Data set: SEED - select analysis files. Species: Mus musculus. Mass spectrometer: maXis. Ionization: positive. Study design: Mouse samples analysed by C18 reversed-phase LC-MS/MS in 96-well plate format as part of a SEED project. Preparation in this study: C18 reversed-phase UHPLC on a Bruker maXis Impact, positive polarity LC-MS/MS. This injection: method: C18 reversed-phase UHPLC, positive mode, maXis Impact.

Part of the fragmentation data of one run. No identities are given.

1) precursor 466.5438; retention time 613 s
158.970 42
184.895 73
466.543 999

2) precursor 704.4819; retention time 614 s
87.047 41
99.083 31
115.078 39
157.125 126
158.966 55
177.130 31
184.891 27
226.956 160
273.219 33
429.289 27
429.342 33
702.510 35
704.484 999

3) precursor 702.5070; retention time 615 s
115.078 211
157.127 588
158.969 442
177.121 192
226.958 999
698.977 552
699.463 793
699.979 456
700.460 183

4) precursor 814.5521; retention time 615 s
87.046 260
99.082 24
145.089 39
175.135 14
200.128 84
203.134 64
229.147 42
233.178 16
258.167 19
261.175 39
319.220 42
359.212 18
399.241 16
417.258 17
418.268 16
533.338 17
591.395 22
707.452 16
708.466 15
765.504 19
791.537 27
792.025 12
812.068 36
812.567 30
814.551 999

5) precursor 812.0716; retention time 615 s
87.046 999
88.048 71
99.083 48
117.094 215
145.089 158
157.124 59
175.138 99
200.127 186
203.132 375
204.137 51
229.148 136
233.177 146
261.176 156
291.218 39
319.218 40
341.199 48
399.240 43
533.339 63
708.474 39
791.548 70
792.055 44
812.070 88

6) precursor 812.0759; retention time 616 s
87.046 999
88.050 36
99.084 29
117.093 185
145.089 117
157.126 62
175.134 85
197.119 29
200.125 108
203.133 243
204.136 34
226.958 51
229.148 46
233.179 55
255.164 30
258.169 55
261.173 130
313.200 34
319.217 47
341.202 37
417.254 100
475.299 57
533.331 37
591.386 36
727.493 32
791.558 49
812.078 67

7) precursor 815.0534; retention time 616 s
81.035 18
87.046 258
117.095 30
145.088 26
200.126 56
203.132 119
216.928 13
226.958 14
229.147 23
258.169 25
261.175 51
319.219 25
341.199 15
399.246 13
417.250 25
475.294 13
533.336 13
573.374 12
591.382 11
707.460 11
765.510 13
766.515 13
791.563 12
792.047 16
812.068 25
812.580 33
813.088 13
815.054 999

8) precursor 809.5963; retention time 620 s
81.034 99
87.046 999
99.083 132
117.094 111
145.090 84
157.124 105
175.135 76
200.125 129
203.132 371
204.136 53
233.182 82
258.172 100
261.176 94
262.179 53
287.194 51
319.220 54
341.202 93
417.256 88
429.293 54
649.428 90
650.436 67
707.468 107
765.516 73
783.207 83
783.544 76
805.543 53
806.552 65
807.556 84

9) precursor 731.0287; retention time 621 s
87.046 100
99.082 118
115.077 130
117.096 115
157.125 465
158.967 195
177.121 130
215.171 116
226.956 229
255.157 93
273.215 95
429.292 96
698.462 157
704.980 103
710.493 92
727.488 910
727.989 999
728.487 510
729.001 212
729.493 252

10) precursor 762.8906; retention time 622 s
87.046 290
99.082 362
115.079 264
117.093 294
157.127 399
158.969 283
175.137 760
216.929 202
226.955 999
233.183 232
273.192 225
380.258 213
389.257 336
409.282 436
438.294 602
438.800 357
447.300 359
448.321 223
467.316 417
496.337 443
505.347 480
525.362 260
545.371 230
563.388 447
564.383 236
621.432 691
733.502 271
737.518 410

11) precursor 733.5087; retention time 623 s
87.046 70
99.083 24
115.076 28
157.126 185
158.126 24
158.967 39
177.123 33
215.170 34
216.926 35
226.955 83
353.234 21
354.246 20
371.249 20
603.421 21
698.471 23
710.519 28
710.990 30
730.490 19
731.026 24
731.528 34
733.505 999

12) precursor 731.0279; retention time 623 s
87.047 99
99.083 265
115.077 187
157.125 665
215.171 185
216.926 124
226.957 374
233.179 91
710.501 108
711.006 140
711.499 87
727.387 132
727.485 911
727.991 999
728.489 523
728.981 182
729.473 96

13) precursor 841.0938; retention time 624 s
87.046 999
101.095 75
117.096 136
145.089 176
175.134 163
200.127 247
203.132 366
204.136 98
216.924 92
226.959 163
229.144 68
233.181 95
261.176 213
291.219 72
417.249 73
533.324 62
591.379 76
765.512 60
837.569 62
841.093 163

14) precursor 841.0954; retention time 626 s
87.046 999
88.050 58
90.979 31
99.085 32
117.094 150
145.089 167
157.128 39
175.135 73
200.126 113
203.131 366
226.955 61
229.145 65
233.181 101
258.169 43
261.177 153
294.948 34
319.217 59
341.201 57
359.209 35
417.251 67
430.926 41
649.426 38
707.461 47
783.217 38
820.574 39
821.057 34
831.447 40
841.089 112

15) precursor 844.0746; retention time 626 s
81.033 15
87.046 251
88.048 14
145.090 48
175.136 12
200.126 38
203.132 84
204.135 25
229.147 16
258.169 25
261.175 42
319.215 26
341.195 18
399.253 13
417.259 12
418.255 12
429.292 14
475.297 24
533.339 13
821.068 11
841.082 33
841.203 12
841.257 11
841.600 64
841.933 14
842.100 32
844.075 999

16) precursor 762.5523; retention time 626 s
115.080 274
117.096 438
157.125 375
158.965 219
175.137 483
186.129 204
226.958 999
233.182 352
313.205 255
371.756 207
380.255 274
389.256 234
409.274 476
410.283 192
438.295 381
438.806 247
447.302 228
467.312 299
496.842 289
497.341 274
505.340 500
525.863 276
554.384 247
563.383 325
621.428 282
679.472 426
727.978 221
737.508 291

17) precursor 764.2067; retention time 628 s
87.047 104
117.091 122
175.140 89
216.930 80
218.922 109
226.955 229
380.252 136
389.255 193
409.278 161
409.779 75
438.293 122
438.801 73
447.301 112
466.308 75
467.320 169
467.818 140
496.336 99
496.847 91
505.341 99
525.357 87
525.857 79
554.377 123
621.437 103
679.471 124
737.513 93
738.537 71
762.520 176
764.207 999

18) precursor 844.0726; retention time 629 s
81.033 22
87.046 231
117.094 11
145.090 20
146.091 14
157.128 14
200.127 37
203.131 95
226.956 18
229.150 13
255.162 13
258.171 17
261.175 27
319.218 21
341.202 12
417.252 25
475.298 31
533.344 24
649.430 13
707.462 15
820.568 27
821.575 17
823.554 13
841.085 21
841.599 40
842.088 16
842.262 12
844.074 999

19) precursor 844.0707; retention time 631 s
87.046 282
145.087 30
157.126 19
200.126 51
203.133 78
216.926 28
226.958 21
229.145 28
258.170 23
261.173 49
319.221 33
399.245 24
417.250 19
457.284 25
475.295 26
533.336 29
707.465 22
820.570 30
821.560 17
823.556 20
825.552 20
841.068 18
841.107 22
841.595 42
841.929 34
842.106 29
842.262 26
844.074 999

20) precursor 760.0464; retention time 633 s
87.046 131
99.082 217
115.075 129
117.092 248
157.127 690
158.969 95
175.137 287
177.124 96
215.172 187
216.930 134
226.957 278
313.204 116
352.811 96
371.244 132
380.257 119
389.261 112
438.295 172
447.304 107
467.322 119
496.337 214
505.345 122
621.433 96
679.477 118
737.516 141
756.503 842
757.011 999
757.515 568
758.006 239

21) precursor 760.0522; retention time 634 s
81.033 140
87.046 145
99.082 238
115.080 129
117.093 298
157.126 876
158.966 137
215.170 190
216.926 247
218.924 139
226.956 432
255.160 143
371.246 159
380.258 126
409.274 199
429.282 212
438.799 131
467.319 127
467.828 127
505.349 131
525.362 124
583.402 131
679.469 137
740.021 188
756.510 999
757.008 824
757.512 864
758.014 249

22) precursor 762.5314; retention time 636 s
87.046 34
99.083 57
117.093 39
157.126 195
158.967 32
175.135 35
177.122 58
186.127 32
206.143 42
215.169 54
216.925 37
226.956 166
233.181 40
352.901 29
371.248 54
389.260 34
409.262 35
438.295 64
467.320 32
467.826 33
525.867 38
621.429 39
679.477 32
727.996 42
737.503 40
739.508 49
760.534 48
762.525 999

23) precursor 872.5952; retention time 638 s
81.033 17
87.046 237
88.050 17
99.083 15
145.088 43
175.135 19
200.126 84
203.132 132
204.136 11
216.926 12
226.957 38
229.146 25
258.166 11
261.174 51
319.214 13
417.255 21
475.293 15
533.340 23
591.374 13
649.419 13
689.454 14
765.518 24
824.573 13
870.118 53
870.619 57
872.593 999

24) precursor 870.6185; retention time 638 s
87.045 999
99.085 53
117.093 131
145.089 134
157.126 44
175.134 76
200.127 249
203.132 431
204.135 56
216.924 77
226.956 157
229.146 95
233.181 88
258.169 42
261.176 255
291.221 46
341.201 49
417.254 121
475.289 109
533.337 46
591.372 51
765.510 67
766.505 51
868.152 74
868.613 54
870.620 119

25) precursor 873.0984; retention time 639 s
87.046 250
99.082 14
101.099 12
117.093 22
175.139 15
200.125 49
203.132 77
226.954 30
229.149 30
258.170 11
261.173 31
319.217 15
341.197 15
359.214 11
417.252 19
457.278 13
475.289 21
476.299 13
533.343 16
591.375 14
631.411 11
649.419 14
823.558 13
844.059 15
870.113 44
870.612 37
871.121 20
873.095 999

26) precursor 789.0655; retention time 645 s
87.046 174
99.081 208
115.078 143
157.126 497
158.967 167
175.141 68
177.119 93
215.173 71
216.923 93
226.953 254
235.167 76
320.867 77
371.258 69
756.508 97
763.036 100
763.847 67
785.448 69
785.528 637
786.030 999
786.528 403
787.033 232

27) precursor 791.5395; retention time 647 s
81.031 25
87.046 55
90.980 33
99.084 29
157.125 198
158.968 30
177.124 27
216.926 72
218.925 24
226.958 98
243.943 26
352.909 26
354.899 24
371.240 24
756.498 26
768.543 25
789.562 49
791.545 999

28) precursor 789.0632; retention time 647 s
87.047 131
117.092 145
157.126 496
158.129 130
158.970 108
177.125 228
203.129 99
216.926 215
218.923 103
226.954 554
264.186 115
429.287 87
764.879 147
769.047 119
785.528 933
786.030 999
786.538 455
787.039 260
789.066 96

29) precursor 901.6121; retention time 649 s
87.046 231
88.050 16
99.083 15
145.089 25
157.127 31
158.968 16
200.126 64
203.131 83
204.134 17
226.955 41
229.145 17
261.174 43
262.174 19
283.269 17
294.948 16
309.284 56
319.216 18
341.198 29
359.204 15
362.927 25
417.255 28
533.343 15
591.385 24
879.611 17
899.128 64
899.632 66
899.979 43
901.613 999

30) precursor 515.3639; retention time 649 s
90.978 69
158.967 153
176.071 45
184.891 83
226.955 83
469.320 111
515.362 999

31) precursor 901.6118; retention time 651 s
87.046 236
145.089 31
157.127 29
158.967 16
200.127 53
203.131 100
226.957 39
229.145 30
233.184 17
261.173 49
283.264 33
309.283 46
310.289 21
319.221 14
320.222 22
341.192 18
362.938 24
417.250 31
418.262 14
533.340 17
649.436 17
823.542 18
878.611 13
897.969 14
899.132 70
899.637 71
899.967 43
901.614 999

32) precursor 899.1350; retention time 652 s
87.046 999
117.094 165
145.087 74
157.123 86
175.135 91
200.127 389
203.131 392
216.928 79
226.955 490
229.145 103
234.181 76
258.165 144
261.174 247
283.270 138
309.285 381
310.288 140
352.904 104
362.932 102
417.253 141
420.891 78
897.297 92
899.135 203

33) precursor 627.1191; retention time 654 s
90.976 110
158.966 444
175.135 160
216.927 320
218.924 157
226.955 999
352.809 102
389.256 118
496.854 107
561.368 91
563.384 97
621.424 133
624.044 167
625.312 149
625.421 115

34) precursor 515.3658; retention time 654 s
90.979 73
158.967 113
175.036 101
184.895 75
226.954 85
252.881 64
469.329 93
513.347 57
515.366 999

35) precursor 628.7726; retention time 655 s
90.977 61
117.095 79
158.966 169
175.134 49
200.957 41
216.927 91
218.923 75
226.957 211
371.248 47
389.257 110
447.297 82
467.827 39
505.343 43
563.389 43
621.429 43
628.770 999

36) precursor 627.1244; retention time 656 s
90.977 140
158.967 462
175.137 188
216.927 557
218.923 173
226.955 999
380.258 190
438.796 110
447.287 100
563.383 210
624.036 115
625.307 158
625.416 151

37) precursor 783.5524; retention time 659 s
87.046 83
99.084 107
117.093 120
157.111 92
158.966 66
216.924 88
226.956 227
233.181 88
380.249 82
409.270 166
438.294 149
438.798 81
447.302 133
467.278 68
467.321 122
467.820 73
496.340 99
496.838 78
525.350 161
554.378 90
563.383 100
583.900 79
612.431 63
621.422 109
679.475 80
737.509 108
780.525 89
783.552 999

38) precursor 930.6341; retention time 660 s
87.046 230
99.047 20
99.081 24
157.123 25
175.138 27
200.125 54
203.132 103
216.933 21
226.954 50
258.168 44
261.173 35
287.185 20
309.283 217
310.287 27
316.216 21
905.965 27
906.990 21
928.153 57
928.657 84
928.990 95
930.634 999

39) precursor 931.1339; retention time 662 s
81.034 35
87.046 183
117.091 22
145.090 31
175.135 19
200.127 40
203.132 81
204.137 20
226.954 46
229.149 32
258.166 39
261.175 44
283.270 18
309.284 172
310.284 24
341.198 22
352.903 19
417.253 42
649.445 17
914.307 17
928.142 59
928.659 65
928.993 78
929.159 32
929.324 169
931.135 999

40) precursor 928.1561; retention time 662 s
81.031 96
87.046 999
117.091 154
145.092 214
175.138 95
200.126 116
203.132 507
226.957 164
229.144 125
233.177 84
258.165 70
261.174 219
266.260 76
283.266 67
309.285 825
310.288 210
316.204 68
319.218 109
417.246 104
420.891 89
533.340 75
649.425 119
823.548 73
905.635 82
922.617 77
928.159 126

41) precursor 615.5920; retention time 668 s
87.043 56
90.979 25
158.966 36
216.924 42
226.955 67
362.826 21
573.367 33
611.889 47
612.402 67
612.898 40
613.401 33
615.589 999

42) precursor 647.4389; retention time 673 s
87.042 120
117.094 79
118.096 38
158.967 85
226.955 186
380.254 51
389.247 68
409.274 52
447.298 73
448.297 47
467.318 60
475.304 41
496.336 80
505.348 71
621.432 60
632.093 52
647.433 999

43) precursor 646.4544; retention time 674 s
87.045 999
99.083 352
117.093 357
137.111 428
145.089 339
158.965 455
175.134 932
186.125 428
197.114 352
206.140 433
216.931 352
226.960 383
233.177 339
261.174 361
342.231 339
389.258 798
409.273 343
417.254 397
438.290 655
447.297 852
467.314 388
563.385 566
621.395 361
621.429 446
622.435 526
632.433 428
643.598 481

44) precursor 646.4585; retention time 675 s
87.046 865
88.047 416
90.980 464
117.091 554
157.103 617
157.125 368
158.965 573
175.133 731
216.926 526
226.953 999
229.143 416
322.215 397
380.246 382
389.254 617
409.268 516
438.294 846
447.295 521
505.327 473
563.381 679
626.928 507
632.101 397
632.434 516

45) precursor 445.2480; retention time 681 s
90.980 138
175.035 58
399.240 197
400.245 109
443.303 52
443.338 169
445.245 999

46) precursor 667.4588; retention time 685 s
87.045 240
90.979 126
158.968 283
186.127 54
203.131 67
226.954 543
409.277 51
475.284 50
591.388 54
667.455 999

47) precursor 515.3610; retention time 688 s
90.978 76
107.968 66
158.965 149
175.036 89
226.955 105
243.946 48
469.317 57
515.361 999

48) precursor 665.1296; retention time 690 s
87.045 851
90.978 141
157.105 127
158.967 622
175.037 102
175.138 135
203.134 145
226.954 999
365.229 100
380.251 139
389.255 140
399.247 123
417.251 122
447.302 163
467.314 123
475.290 95
539.354 91
597.398 93
621.418 92
651.447 134
651.772 109
652.122 133
662.448 97

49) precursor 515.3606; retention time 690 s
90.977 146
158.966 154
175.037 97
176.067 56
226.955 105
469.323 45
515.362 999

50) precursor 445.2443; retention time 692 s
90.978 107
107.969 112
158.965 108
175.037 55
341.198 78
399.238 258
443.305 162
443.332 152
445.245 999

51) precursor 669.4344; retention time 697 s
87.045 66
158.967 92
226.954 208
447.298 38
467.317 24
467.814 27
496.335 40
621.415 28
646.436 27
651.782 24
666.778 283
667.113 448
667.200 22
667.275 22
667.369 22
667.459 999
667.558 25
667.593 29
667.795 813
669.433 292
